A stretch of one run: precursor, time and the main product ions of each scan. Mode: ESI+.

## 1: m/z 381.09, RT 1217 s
{"mzs": [362.9756,235.0616,335.0474,345.1222,337.1915,335.9856,236.2489,340.2661,307.0471,362.0365,293.3428,305.1292,309.1446,321.1904,217.0719,171.1396,253.1678,353.1534], "intensities": [100.0,15.2,12.8,9.2,5.4,5.2,4.3,4.3,3.7,3.6,3.3,3.1,3.1,2.8,2.8,2.6,2.5,2.4]}

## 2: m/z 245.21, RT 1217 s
{"mzs": [227.0732,203.0524,213.1068,185.0889,217.1001,228.0504,189.0967,198.9964,187.1758,201.1447,171.1588,177.0794,201.9899,163.1841,157.1618,208.9984,200.2324,191.1757], "intensities": [100.0,24.8,24.0,23.0,12.3,11.0,10.4,9.8,8.4,7.2,7.0,6.3,6.3,6.0,5.6,5.1,5.0,4.8]}

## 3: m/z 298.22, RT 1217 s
{"mzs": [252.9842,280.1764,281.1668,238.1123,252.1077,262.2088,240.1906,256.0663,224.1848,239.0166,236.0340,200.0473,270.0123,210.1535,194.9074,283.2030,266.1674,223.2209], "intensities": [100.0,98.5,41.5,19.4,14.0,12.9,8.6,6.9,6.7,6.0,5.7,5.2,4.9,4.6,4.5,4.5,4.5,4.4]}

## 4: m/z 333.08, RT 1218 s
{"mzs": [315.1296,287.1094,297.1406,314.1551,269.1821,273.1316,206.0063,271.1037,305.0909,288.2004,289.1279,261.2199,286.2418,251.1622,272.0778,291.2110,191.1794,231.2487], "intensities": [100.0,19.8,16.2,12.2,8.8,7.4,6.8,6.7,6.6,5.9,5.2,4.3,3.9,3.8,3.5,3.2,3.0,2.9]}

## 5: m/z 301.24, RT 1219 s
{"mzs": [269.1318,283.0730,255.2129,251.2047,265.0690,284.1304,241.1749,245.1616,242.9198,237.1567,273.0872,213.1701,256.2588,219.1176,259.0680,227.1960,201.1551,233.1167], "intensities": [100.0,85.4,21.8,12.5,7.7,6.4,4.7,4.4,3.4,3.3,3.2,3.1,3.0,2.8,2.7,2.7,2.5,2.4]}

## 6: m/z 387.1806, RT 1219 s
{"mzs": [370.9392,370.2054,339.2360,360.1546,352.2395,342.2178,357.0948,353.1436,343.0323,344.2992,243.1156,292.2260,155.1580,300.1111,328.4079,246.0429], "intensities": [100.0,45.0,20.0,7.1,7.1,6.1,4.4,4.1,4.0,3.6,3.1,2.9,2.3,2.2,2.2,2.2]}

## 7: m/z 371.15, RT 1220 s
{"mzs": [339.1060,246.0721,353.0406,321.0694,352.2459,244.9673,325.1622,335.1491,354.0428,328.2673,311.2906,327.2162,247.0617,307.0026,324.1822,303.0465,313.1955,213.9720], "intensities": [100.0,69.3,54.0,16.4,10.0,9.6,7.8,7.3,6.2,5.6,4.9,4.4,3.9,3.7,3.6,3.5,3.2,3.2]}

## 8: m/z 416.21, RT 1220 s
{"mzs": [398.1919,371.1264,339.1121,397.1656,399.0543,353.0121,289.1052,381.1886,380.2700,370.2188,372.2498,352.1366,343.3705,385.1144,379.3734,369.0854,345.8618,303.0928], "intensities": [100.0,36.3,33.3,23.9,21.5,17.0,15.6,12.0,10.9,10.0,8.3,8.2,6.5,6.5,6.4,5.6,5.6,5.0]}

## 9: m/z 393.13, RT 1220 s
{"mzs": [374.9709,357.2028,268.0598,374.1617,335.1115,347.0804,348.1853,349.0453,360.9909,365.1898,333.1838,376.1492,265.2203,339.3674,331.0410,207.1426,266.1398,334.0656], "intensities": [100.0,17.4,12.4,12.3,10.2,10.1,7.2,7.0,6.6,6.1,6.1,5.7,5.1,5.0,4.8,4.5,4.4,4.4]}

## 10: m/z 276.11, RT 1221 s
{"mzs": [258.1023,248.1064,230.0714,234.1325,232.1727,240.1315,189.1119,218.0791,215.0165,216.0896,138.1641,257.2137,258.7852,220.0852,244.2216,219.1603,186.1778,214.1053], "intensities": [100.0,20.1,17.2,15.5,13.8,12.9,7.5,7.2,7.0,6.9,6.8,6.3,6.1,6.1,6.0,5.5,5.2,4.9]}

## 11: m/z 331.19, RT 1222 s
{"mzs": [313.0919,285.1816,295.1423,239.1210,271.2186,267.1003,303.2320,314.0867,287.1449,191.1771,275.0689,241.1464,221.0148,177.1128,203.0001,277.2304,251.1290,257.0088], "intensities": [100.0,16.9,13.8,6.2,6.0,5.2,5.2,3.8,3.5,3.4,3.3,3.2,2.6,2.6,2.5,2.5,2.4,2.4]}

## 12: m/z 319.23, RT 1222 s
{"mzs": [301.0665,273.1161,259.1385,283.1525,274.1577,255.2548,241.1288,301.9061,275.1175,190.9527,277.1801,261.1142,265.1596,217.0947,288.1695,257.2041,249.1894,213.0877], "intensities": [100.0,20.7,19.2,12.1,7.3,6.4,6.2,5.7,4.9,4.8,4.6,4.2,3.8,3.3,3.2,3.1,2.9,2.8]}

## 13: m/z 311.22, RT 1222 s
{"mzs": [293.0540,265.1037,275.2524,279.1441,269.0903,267.1317,283.0493,251.1141,249.0550,212.9663,253.3096,255.2510,229.0151,294.2029,157.1472,239.1950,266.1011,223.0305], "intensities": [100.0,21.3,14.3,7.0,6.9,6.3,5.8,5.3,4.8,4.0,3.8,3.5,3.4,3.3,3.3,3.1,3.0,2.7]}

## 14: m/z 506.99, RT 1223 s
{"mzs": [489.0413,488.2385,378.9626,471.3271,361.0461,443.0508,463.2804,447.2266,434.2258,307.2211,460.8545,453.1357,475.7201,254.1789,253.0034,425.3430,175.1496,406.9847], "intensities": [100.0,49.5,28.1,23.8,20.1,12.7,10.3,7.1,6.9,6.1,5.8,5.7,5.7,5.4,5.3,5.2,4.7,4.7]}

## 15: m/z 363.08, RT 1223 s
{"mzs": [345.0435,235.1309,344.1858,218.1187,317.1259,189.0500,217.1526,326.9959,236.1028,318.1510,305.2982,175.1064,148.9820,334.2157,303.0627,335.0208,273.1821,291.1191], "intensities": [100.0,46.0,18.4,18.0,16.9,15.9,14.1,13.6,9.2,8.6,7.7,7.5,5.7,5.1,4.5,4.4,4.2,4.2]}

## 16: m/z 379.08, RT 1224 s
{"mzs": [361.0171,360.2804,333.0416,233.0445,343.0838,362.0762,252.0403,315.1431,319.0650,251.1093,233.9839,335.1697,291.0452,235.0803,279.1335,342.0535,350.2226,334.2376], "intensities": [100.0,22.8,13.3,9.7,9.6,8.7,7.8,7.2,6.5,5.3,4.6,4.6,4.0,4.0,3.5,3.4,3.4,3.2]}

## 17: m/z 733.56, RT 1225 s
{"mzs": [715.3851,716.1020,714.8323,689.3121,697.1870,725.6442,634.8386,478.2018,477.4526,461.3748,629.1815,495.1437,672.3215,419.2032,381.1938,606.6461,323.0686,700.9651], "intensities": [100.0,58.9,40.6,29.3,22.2,17.2,16.9,16.7,15.5,13.4,11.2,10.9,10.6,10.0,9.9,8.7,8.2,7.9]}

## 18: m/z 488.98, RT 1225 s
{"mzs": [471.0757,361.1322,470.1234,443.2240,162.9899,235.0971,453.1113,445.2487,425.1419,446.3521,452.2419,442.0716,360.2396,327.2859,444.1361,447.2161,471.8957,428.3236], "intensities": [100.0,49.4,47.4,35.7,30.6,25.6,22.0,20.4,18.1,16.7,15.8,13.8,13.0,11.0,10.6,9.7,9.6,9.5]}

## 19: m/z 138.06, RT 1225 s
{"mzs": [95.9659,96.9499,120.9541,110.0224,119.9421,82.0879,111.1176,109.0366,80.9118,69.0719,123.0026], "intensities": [100.0,67.3,52.2,45.0,27.0,7.8,7.5,5.9,5.2,4.5,4.4]}

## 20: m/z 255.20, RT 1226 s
{"mzs": [237.1001,205.0955,219.0582,203.0789,209.0986,163.0535,213.1470,149.1670,137.0871,199.0858,182.9669,177.1414,195.1654,227.2155,135.0127,94.9911,238.0929,197.1748], "intensities": [100.0,16.9,14.6,14.1,9.5,8.4,7.8,7.5,7.5,6.9,6.8,5.8,5.5,5.5,5.4,5.4,5.1,4.8]}

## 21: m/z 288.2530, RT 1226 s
{"mzs": [106.0052,227.1682,270.1676,87.9707,271.1722,244.0869,242.0730], "intensities": [100.0,58.8,30.0,21.0,3.8,2.3,2.2]}

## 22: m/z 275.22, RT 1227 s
{"mzs": [257.0220,225.0006,247.0594,239.0602,229.0992,214.9862,233.2407,258.1288,219.1401,207.0631,243.0113,231.0583,201.0352,189.1052,187.1649,191.1181,260.0382,216.9724], "intensities": [100.0,44.8,11.0,9.8,8.4,6.0,5.1,5.0,4.7,4.6,4.5,4.1,3.9,3.4,2.9,2.8,2.6,2.6]}

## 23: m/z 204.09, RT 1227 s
{"mzs": [185.9970,125.9560,167.8693,189.1241,137.9529,148.0457,176.0577,174.9151,162.0093,144.0380,142.0688,147.0661,134.1532,160.9958,187.0803,140.1172,145.1403,163.0564], "intensities": [100.0,50.9,28.2,11.9,11.6,8.1,7.8,6.5,6.3,4.0,4.0,3.2,2.9,2.9,2.9,2.5,2.4,2.4]}

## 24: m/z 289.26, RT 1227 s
{"mzs": [271.0664,106.0078,228.1830,227.1077,87.9300,106.9066,243.0133,253.2519,261.1096,229.0031,247.1738,233.1802,272.1755,189.1594,225.1003,257.1105,217.1184,88.9840], "intensities": [100.0,66.6,35.4,26.5,19.8,14.3,9.1,8.9,8.5,7.1,5.4,5.0,4.6,3.8,3.6,3.6,3.2,3.1]}

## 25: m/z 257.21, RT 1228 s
{"mzs": [238.9968,240.1373,225.1205,221.0711,215.1402,211.1018,150.9860,229.1312,201.0034,146.8867,197.1622,183.1654,137.1092,212.0415,199.1263,238.0594,189.1455,227.1038], "intensities": [100.0,18.3,12.1,11.2,10.5,10.0,8.3,6.6,5.3,5.2,4.8,4.7,4.1,3.9,3.6,3.3,3.2,3.2]}

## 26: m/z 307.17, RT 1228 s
{"mzs": [289.1081,264.9898,116.8991,288.3116,191.0696,261.1086,271.0567,247.1615,290.1650,219.1494,195.0770,243.1950,251.1209,263.2017,249.0358,275.2241,233.1581,173.1653], "intensities": [100.0,52.7,33.8,16.4,16.4,12.7,12.0,8.8,7.2,6.1,6.0,5.4,5.3,5.3,5.0,4.6,3.7,3.6]}

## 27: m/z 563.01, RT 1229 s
{"mzs": [544.9009,544.2269,527.1395,517.2676,546.1713,545.4952,534.0311,526.1797,504.7844,443.0737,519.3479,416.2625,434.0992,503.2702,481.1000,433.3949,463.1336,500.2191], "intensities": [100.0,46.1,40.9,19.7,14.6,13.5,13.2,10.5,9.3,8.0,7.4,7.4,7.2,6.8,6.7,6.4,6.3,6.1]}

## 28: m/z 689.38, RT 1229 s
{"mzs": [671.1769,653.4468,645.1751,657.2071,670.2883,661.6478,615.4709,370.3902,570.5424,561.3007,617.2648,552.5961,655.2490,591.3009,533.2239,563.2239,389.1361,488.4232], "intensities": [100.0,38.9,33.2,20.8,20.4,17.8,17.7,17.4,16.8,15.5,15.4,15.2,13.9,13.8,13.5,13.0,12.7,12.0]}

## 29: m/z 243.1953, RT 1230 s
{"mzs": [225.1202,207.1071,189.0809,197.0621,215.1302,165.1637], "intensities": [100.0,92.5,18.6,2.2,2.1,2.0]}

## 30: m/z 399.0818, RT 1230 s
{"mzs": [381.0354,271.1893,253.1867,254.1581,353.0342,353.9815,272.1014,225.1354,380.2739,362.9742,317.2146,235.1772,211.1735,341.1732,335.2488,196.0693,168.9326,389.7172], "intensities": [100.0,21.8,20.3,15.1,10.1,8.3,7.8,7.2,7.0,5.9,4.3,4.0,3.4,3.2,3.1,2.9,2.8,2.7]}

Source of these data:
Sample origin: Ircinia campana
Acquired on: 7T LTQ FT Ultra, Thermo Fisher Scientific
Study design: Dissolved organic matter in reef seawater was profiled to test how sponge metabolism changes its composition. Seawater entering (inhalant) and exiting (exhalent) two Caribbean sponge species was compared with off reef seawater.
This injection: treatment: exhalent seawater; material: seawater dissolved organic matter extract; setting: near-shore hard bottom reef; method: reverse phase LC, positive ESI, FT-ICR
Title: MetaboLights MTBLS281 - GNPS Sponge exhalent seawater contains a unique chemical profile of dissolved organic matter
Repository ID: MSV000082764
